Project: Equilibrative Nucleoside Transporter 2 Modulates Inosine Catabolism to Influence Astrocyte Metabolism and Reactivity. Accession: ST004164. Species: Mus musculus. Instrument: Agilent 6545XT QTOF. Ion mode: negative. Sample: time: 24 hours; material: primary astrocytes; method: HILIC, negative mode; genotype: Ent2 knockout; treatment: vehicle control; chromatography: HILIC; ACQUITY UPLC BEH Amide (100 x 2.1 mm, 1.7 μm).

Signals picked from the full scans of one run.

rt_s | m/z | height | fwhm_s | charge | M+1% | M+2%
320 | 385.0 | 7.9e2 | 4 | - | - | -
320 | 369.0 | 3.8e2 | 2 | - | - | -
322 | 173.0 | 1.3e3 | 7 | - | - | -
322 | 141.0 | 5.3e2 | 6 | - | - | -
323 | 85.0 | 5.0e2 | 17 | - | - | -
323 | 165.0 | 4.3e2 | 13 | - | - | -
323 | 229.0 | 3.7e2 | 4 | - | - | -
325 | 422.5 | 6.6e2 | 2 | - | - | -
325 | 154.0 | 4.5e2 | 3 | - | - | -
326 | 254.9 | 7.6e2 | 6 | - | - | -
326 | 428.9 | 7.4e2 | 6 | - | - | -
326 | 194.9 | 1.4e4 | 6 | - | - | -
326 | 236.9 | 3.0e3 | 5 | - | - | -
326 | 354.1 | 2.8e3 | 3 | - | - | -
326 | 278.9 | 2.3e3 | 5 | - | - | -
326 | 81.0 | 1.2e3 | 12 | - | - | -
326 | 174.9 | 1.0e3 | 6 | - | - | -
326 | 330.9 | 9.6e2 | 7 | - | - | -
326 | 232.9 | 9.2e2 | 9 | - | - | -
326 | 334.9 | 7.4e2 | 6 | - | - | -
326 | 216.9 | 7.0e2 | 10 | - | - | -
326 | 158.9 | 6.5e2 | 5 | - | - | -
326 | 99.0 | 5.3e2 | 8 | - | - | -
326 | 234.9 | 4.6e2 | 8 | - | - | -
327 | 79.0 | 3.9e5 | 10 | - | - | -
327 | 97.0 | 1.2e5 | 6 | - | - | -
327 | 176.9 | 6.4e3 | 7 | - | - | -
327 | 292.9 | 3.3e3 | 6 | - | - | -
327 | 390.9 | 9.3e2 | 5 | - | - | -
327 | 414.8 | 8.3e2 | 4 | - | - | -
327 | 296.9 | 5.2e2 | 5 | - | - | -
327 | 314.9 | 5.1e2 | 6 | - | - | -
327 | 260.9 | 4.2e2 | 5 | - | - | -
327 | 250.0 | 4.1e2 | 2 | - | - | -
327 | 63.0 | 2.1e3 | 10 | - | - | -
327 | 156.9 | 6.7e2 | 5 | - | - | -
328 | 259.0 | 3.9e2 | 3 | - | - | -
328 | 426.0 | 3.0e4 | 3 | 1 | 8 | -
329 | 524.0 | 5.3e2 | 3 | - | - | -
330 | 322.0 | 1.1e3 | 3 | - | - | -
